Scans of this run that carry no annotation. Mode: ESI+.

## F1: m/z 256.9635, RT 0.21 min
#peak_mz|RelativeIntensity [%]
54.985|4
89.032|16
98.972|100
102.083|4
112.918|40
131.078|27
154.927|63
173.120|72
196.907|39
196.928|27
196.956|3
212.916|11
214.948|31
215.130|30
240.125|15

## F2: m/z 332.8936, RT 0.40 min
#peak_mz|RelativeIntensity [%]
136.940|100
234.917|72
332.894|31

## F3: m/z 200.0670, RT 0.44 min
#peak_mz|RelativeIntensity [%]
54.990|9
54.995|5
98.976|100
139.999|5
140.990|26
158.080|11
159.019|19
183.093|9
200.067|81

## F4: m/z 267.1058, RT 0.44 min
#peak_mz|RelativeIntensity [%]
69.033|43
94.928|33
98.988|85
121.067|19
168.947|100
181.070|69
203.178|49
249.188|27

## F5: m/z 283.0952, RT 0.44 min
#peak_mz|RelativeIntensity [%]
88.125|7
102.968|29
114.963|96
119.056|8
155.076|9
160.903|14
162.990|5
163.030|19
165.061|15
171.020|70
265.099|25
265.152|25
283.093|100

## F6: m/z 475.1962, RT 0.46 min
#peak_mz|RelativeIntensity [%]
88.077|10
88.113|100
89.117|33
136.940|10
136.974|6
138.934|2
176.875|5
277.083|9
278.946|12
294.928|13
376.924|13
376.943|29
392.902|28
414.787|11

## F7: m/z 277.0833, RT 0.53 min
#peak_mz|RelativeIntensity [%]
57.069|1
98.977|9
112.902|1
157.019|13
160.913|2
216.995|1
217.028|3
217.041|2
217.059|1
217.075|2
262.082|3
277.085|100

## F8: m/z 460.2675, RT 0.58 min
#peak_mz|RelativeIntensity [%]
107.090|2
119.086|39
135.082|14
147.069|2
279.120|2
281.134|4
295.125|5
397.194|1
415.214|60
460.270|100

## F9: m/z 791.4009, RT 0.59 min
#peak_mz|RelativeIntensity [%]
105.070|2
121.070|3
387.181|18
388.186|24
404.207|10
405.209|14
414.219|37
415.220|55
416.217|100
791.401|6

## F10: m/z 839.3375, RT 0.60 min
#peak_mz|RelativeIntensity [%]
425.136|29
453.167|100
463.366|25
464.366|27
839.343|17

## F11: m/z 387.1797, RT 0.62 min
#peak_mz|RelativeIntensity [%]
69.036|2
77.041|2
79.056|2
93.070|2
105.071|72
119.049|4
121.065|11
129.055|2
147.067|2
175.016|11
231.076|2
263.095|1
267.120|4
275.067|3
281.101|5
331.132|23
369.171|3
387.183|100

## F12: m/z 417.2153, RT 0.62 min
#peak_mz|RelativeIntensity [%]
102.126|1
119.085|23
120.090|16
121.091|6
129.059|1
134.077|1
135.079|2
136.082|1
137.089|1
294.959|3
320.261|2
356.945|3
417.215|100

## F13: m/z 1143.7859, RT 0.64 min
#peak_mz|RelativeIntensity [%]
376.262|57
393.284|100
751.509|24
766.117|5
768.545|95
1143.803|23

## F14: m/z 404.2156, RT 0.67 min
#peak_mz|RelativeIntensity [%]
105.070|3
121.065|3
175.015|19
231.077|3
275.067|7
331.130|69
387.192|100
404.216|10

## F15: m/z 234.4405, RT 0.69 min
#peak_mz|RelativeIntensity [%]
55.057|4
86.098|14
111.046|4
111.056|7
113.062|4
113.951|12
133.064|6
155.074|17
173.080|26
199.107|12
199.148|27
217.108|100
217.164|15

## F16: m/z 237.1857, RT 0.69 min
#peak_mz|RelativeIntensity [%]
58.066|2
58.073|1
59.074|1
83.073|1
85.034|1
86.098|23
87.100|23
88.104|6
91.060|1
98.977|4
149.026|3
158.116|1
158.997|1
159.034|2
160.067|1
195.123|1
195.954|1
219.051|1
237.185|100

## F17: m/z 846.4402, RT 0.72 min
#peak_mz|RelativeIntensity [%]
119.085|16
281.140|11
281.151|2
415.212|100
415.242|4
432.234|73
531.268|3

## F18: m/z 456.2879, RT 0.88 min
#peak_mz|RelativeIntensity [%]
88.114|43
229.975|6
266.038|5
274.930|4
295.210|2
335.185|6
395.981|2
396.243|6
439.292|4
456.286|100

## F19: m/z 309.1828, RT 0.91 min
#peak_mz|RelativeIntensity [%]
59.053|1
127.088|5
127.105|2
161.062|6
181.090|2
202.083|1
207.081|1
215.079|2
229.095|3
233.060|1
245.100|2
245.117|3
267.146|6
273.120|7
291.170|6
309.182|100

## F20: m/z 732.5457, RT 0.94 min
#peak_mz|RelativeIntensity [%]
59.057|1
115.071|1
117.086|1
172.978|1
175.134|1
175.148|2
233.169|2
349.261|2
407.286|2
465.345|1
547.345|1
715.492|1
715.523|12
715.823|12
732.542|100

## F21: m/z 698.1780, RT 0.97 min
#peak_mz|RelativeIntensity [%]
521.135|14
579.148|4
594.158|17
617.187|2
638.157|100
656.167|3
698.176|52

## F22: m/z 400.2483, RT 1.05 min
#peak_mz|RelativeIntensity [%]
85.029|10
86.033|3
88.113|100
300.166|3
339.970|3
341.262|8
400.250|34

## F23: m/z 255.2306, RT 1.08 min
#peak_mz|RelativeIntensity [%]
74.934|40
88.113|50
121.102|39
127.094|48
129.031|59
134.990|42
142.072|68
154.042|53
154.092|36
171.074|73
181.082|87
195.043|50
195.071|100
195.181|40
199.140|35
212.102|42
213.089|39
213.128|52
213.162|63
238.054|44
238.118|77
238.199|33

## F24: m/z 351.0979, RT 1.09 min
#peak_mz|RelativeIntensity [%]
84.086|3
127.088|1
193.067|10
193.088|1
244.928|9
244.940|2
250.184|2
255.991|2
259.068|3
264.917|3
267.141|3
277.085|22
287.200|5
309.118|4
351.098|100

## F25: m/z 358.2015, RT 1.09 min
#peak_mz|RelativeIntensity [%]
91.057|2
149.025|2
152.063|3
228.097|3
229.047|3
256.962|16
256.989|3
265.067|3
313.151|6
341.093|100
358.198|12

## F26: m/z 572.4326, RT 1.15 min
#peak_mz|RelativeIntensity [%]
86.098|1
124.996|6
131.071|1
133.090|2
184.072|59
185.189|4
229.206|3
393.084|4
449.172|6
537.392|2
555.379|2
555.406|14
555.424|3
555.449|2
570.532|5
572.432|100

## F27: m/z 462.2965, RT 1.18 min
#peak_mz|RelativeIntensity [%]
147.056|5
147.067|15
207.032|6
297.931|5
341.021|100
341.049|2
403.220|49
429.090|72
445.109|32
445.129|38
445.224|3
445.244|19
462.291|62

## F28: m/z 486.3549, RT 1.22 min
#peak_mz|RelativeIntensity [%]
88.113|49
100.114|3
100.123|1
217.972|2
260.016|3
399.250|11
426.167|4
426.253|6
427.219|15
451.305|4
486.358|100

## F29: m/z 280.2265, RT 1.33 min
#peak_mz|RelativeIntensity [%]
98.976|100
99.979|25
126.091|7
149.025|47
150.026|46
158.997|28
159.032|48
160.002|14
160.036|39
173.053|10
196.108|9
197.142|6
201.046|18
202.050|43
206.087|7
219.092|8
220.054|16
220.092|18
220.118|7
238.158|11
252.176|11
263.145|12

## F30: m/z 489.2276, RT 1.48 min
#peak_mz|RelativeIntensity [%]
81.036|1
105.069|18
105.076|2
119.045|5
119.057|5
236.932|3
249.117|5
341.134|11
369.154|11
383.155|9
392.369|7
393.245|2
429.132|9
429.156|2
429.221|5
431.173|2
447.126|7
489.228|100

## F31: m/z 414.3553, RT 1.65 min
#peak_mz|RelativeIntensity [%]
85.032|38
88.114|45
102.130|14
107.082|7
119.090|3
121.065|13
133.090|9
165.087|6
211.074|5
253.245|3
265.271|3
267.068|29
271.152|31
279.138|5
294.184|22
354.206|7
355.196|5
355.268|7
355.289|33
379.327|13
396.281|7
397.288|100

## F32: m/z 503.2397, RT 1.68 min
#peak_mz|RelativeIntensity [%]
105.072|15
119.052|5
119.085|17
133.062|6
249.113|5
276.948|4
293.105|3
323.227|5
338.886|9
382.956|14
383.010|3
383.175|5
383.190|7
396.937|3
397.152|9
399.017|4
406.368|3
420.982|6
423.385|9
441.027|4
443.224|4
503.247|100

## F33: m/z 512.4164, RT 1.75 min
#peak_mz|RelativeIntensity [%]
86.098|3
89.061|4
124.999|5
133.085|8
177.110|4
184.072|100
185.076|45
186.077|33
327.201|18
494.344|10
495.390|28
512.413|86

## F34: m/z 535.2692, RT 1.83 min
#peak_mz|RelativeIntensity [%]
59.064|10
105.074|6
119.086|19
120.087|4
133.064|8
256.957|10
256.976|4
263.124|18
264.141|7
307.115|7
363.175|5
384.192|10
396.877|4
398.165|4
414.949|27
419.240|14
475.285|28
476.264|29
477.206|5
518.260|100
533.635|4
535.276|57

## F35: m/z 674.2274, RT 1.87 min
#peak_mz|RelativeIntensity [%]
555.169|3
557.166|6
614.182|82
614.335|4
616.176|100
674.225|24

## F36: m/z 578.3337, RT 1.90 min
#peak_mz|RelativeIntensity [%]
88.113|24
104.106|2
162.945|1
184.071|3
298.869|1
361.652|1
390.257|2
393.083|1
435.161|10
435.193|2
445.198|1
445.224|1
449.148|1
491.238|2
496.757|12
497.236|1
518.200|2
518.293|2
529.327|1
548.303|15
548.339|4
578.333|100

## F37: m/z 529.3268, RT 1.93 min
#peak_mz|RelativeIntensity [%]
86.097|1
104.107|10
162.947|2
192.961|1
240.098|1
309.207|1
327.287|2
433.202|2
433.259|3
445.205|5
470.268|1
473.127|3
489.239|2
490.794|1
490.815|1
492.282|4
492.347|18
499.795|7
499.834|1
500.292|1
527.657|2
529.329|100

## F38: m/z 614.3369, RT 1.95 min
#peak_mz|RelativeIntensity [%]
104.109|7
203.008|3
327.286|4
415.250|6
451.221|34
473.258|39
495.136|4
511.227|3
532.337|100
554.321|13
555.163|26
584.290|2
597.447|3
612.227|3
614.338|89

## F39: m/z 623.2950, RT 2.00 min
#peak_mz|RelativeIntensity [%]
104.108|8
177.923|1
236.995|1
237.956|1
297.009|1
430.170|3
433.284|1
448.176|5
460.183|2
492.344|11
504.208|4
507.251|19
532.320|1
540.806|1
546.214|1
563.220|1
563.279|23
593.226|1
593.246|2
605.271|2
605.323|2
623.295|100

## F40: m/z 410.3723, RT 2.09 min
#peak_mz|RelativeIntensity [%]
59.063|33
88.112|1
149.022|2
150.027|1
165.091|1
375.256|2
392.331|1
393.267|1
393.306|4
393.330|2
410.373|100

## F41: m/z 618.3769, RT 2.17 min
#peak_mz|RelativeIntensity [%]
88.113|17
452.228|2
498.149|1
500.153|9
545.178|2
557.155|4
558.171|3
558.442|3
559.166|29
616.205|2
618.374|100

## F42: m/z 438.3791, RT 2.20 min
#peak_mz|RelativeIntensity [%]
88.114|2
89.061|7
133.085|17
221.137|3
239.149|42
239.181|2
296.185|2
296.197|15
318.210|5
377.193|18
378.199|100
378.254|3
385.327|3
397.260|9
421.328|14
421.353|85
438.373|65

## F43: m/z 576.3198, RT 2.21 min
#peak_mz|RelativeIntensity [%]
88.113|20
119.084|8
133.066|2
133.088|3
217.125|1
263.125|1
411.160|4
411.179|5
412.174|14
412.199|4
413.269|4
453.175|3
454.187|8
456.149|7
456.177|4
456.188|3
516.206|2
516.229|1
531.270|10
559.308|4
559.394|4
576.324|100

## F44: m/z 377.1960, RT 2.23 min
#peak_mz|RelativeIntensity [%]
214.954|2
256.964|50
295.193|11
317.016|7
317.188|4
319.192|4
342.323|7
377.198|100

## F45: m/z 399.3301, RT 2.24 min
#peak_mz|RelativeIntensity [%]
83.088|2
100.112|2
199.072|14
279.215|100
299.163|34
321.234|3
338.962|13
338.985|2
339.173|3
339.230|11
339.249|24
339.297|3
382.078|2
382.344|3

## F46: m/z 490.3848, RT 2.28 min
#peak_mz|RelativeIntensity [%]
83.084|4
83.091|3
100.112|56
310.170|86
312.177|2
370.124|3
370.189|29
370.210|7
370.232|14
430.134|3
430.272|14
455.335|5
473.167|3
473.374|4
490.391|100

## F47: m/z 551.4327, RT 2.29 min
#peak_mz|RelativeIntensity [%]
295.194|100
387.130|2
431.135|3
491.138|8
491.221|4
551.430|60

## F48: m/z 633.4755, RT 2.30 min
#peak_mz|RelativeIntensity [%]
377.191|7
513.105|4
557.161|6
573.262|4
573.415|100
591.438|3
615.191|3
616.178|30
633.469|8

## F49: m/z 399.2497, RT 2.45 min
#peak_mz|RelativeIntensity [%]
55.057|3
101.094|2
143.012|3
173.098|2
174.935|2
180.978|3
199.072|21
219.036|2
256.964|26
256.998|3
294.982|2
299.160|26
321.208|2
337.303|2
338.918|3
338.965|73
339.008|6
339.126|3
381.314|11
382.207|4
382.310|2
399.253|100

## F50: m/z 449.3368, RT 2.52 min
#peak_mz|RelativeIntensity [%]
59.063|73
59.085|5
283.018|11
440.847|26
449.338|100

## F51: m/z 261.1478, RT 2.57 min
#peak_mz|RelativeIntensity [%]
54.986|3
82.999|4
96.966|2
98.977|100
98.998|4
99.008|6
99.979|30
140.000|12
140.965|3
141.001|11
141.012|5
141.043|21
158.999|15
159.032|32
159.072|7
160.004|18
160.024|8
180.980|7
201.063|15
201.086|15

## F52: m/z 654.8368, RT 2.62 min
#peak_mz|RelativeIntensity [%]
337.023|3
393.084|3
525.176|9
526.181|7
581.240|29
582.245|31
637.303|58
638.307|100

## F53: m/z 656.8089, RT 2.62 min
#peak_mz|RelativeIntensity [%]
337.025|3
338.037|2
471.131|2
525.170|8
525.193|4
526.195|2
527.173|4
527.205|3
528.183|6
581.241|28
582.247|8
583.245|35
584.242|12
584.272|3
637.304|100
638.298|13
639.309|95
640.313|42
648.285|2
648.794|3
654.328|12
656.805|30

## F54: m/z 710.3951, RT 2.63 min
#peak_mz|RelativeIntensity [%]
74.098|7
525.173|12
530.146|2
581.242|20
637.299|62
650.111|2
650.137|8
710.387|100

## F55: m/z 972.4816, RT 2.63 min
#peak_mz|RelativeIntensity [%]
525.181|2
581.237|18
637.302|100
638.308|10
654.326|29
655.331|3
972.476|17

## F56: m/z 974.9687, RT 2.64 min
#peak_mz|RelativeIntensity [%]
525.178|2
581.242|17
637.300|100
638.307|15
639.303|3
640.323|3
654.329|21
655.334|6
659.283|91
660.287|8

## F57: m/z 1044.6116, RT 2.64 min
#peak_mz|RelativeIntensity [%]
391.284|5
581.239|10
637.302|100
654.326|45
1044.601|22

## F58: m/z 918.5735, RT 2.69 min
#peak_mz|RelativeIntensity [%]
282.279|3
525.174|4
581.240|28
637.303|100
918.569|70

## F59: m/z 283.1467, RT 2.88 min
#peak_mz|RelativeIntensity [%]
69.072|4
81.071|5
83.085|5
96.951|12
102.969|30
114.961|100
150.133|4
162.987|15
163.027|24
171.023|27
181.057|8
200.157|4
222.999|7
223.078|11
227.091|21
238.892|4
241.120|6
241.159|6
248.240|4
265.213|7
265.259|4
266.254|10

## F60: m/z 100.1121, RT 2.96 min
#peak_mz|RelativeIntensity [%]
53.043|6
55.057|94
58.067|7
83.087|82
100.114|100

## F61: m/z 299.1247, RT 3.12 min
#peak_mz|RelativeIntensity [%]
57.071|3
96.950|19
130.938|79
153.009|6
186.999|100
187.019|4
225.050|3
243.065|44
282.154|3
299.128|46

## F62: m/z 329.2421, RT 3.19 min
#peak_mz|RelativeIntensity [%]
80.972|3
98.984|39
174.992|14
176.989|10
251.004|7
251.022|1
251.179|1
252.998|19
329.242|100

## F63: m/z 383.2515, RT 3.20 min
#peak_mz|RelativeIntensity [%]
323.224|100
341.235|3
383.254|43

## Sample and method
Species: Homo sapiens
Material: plasma
Study: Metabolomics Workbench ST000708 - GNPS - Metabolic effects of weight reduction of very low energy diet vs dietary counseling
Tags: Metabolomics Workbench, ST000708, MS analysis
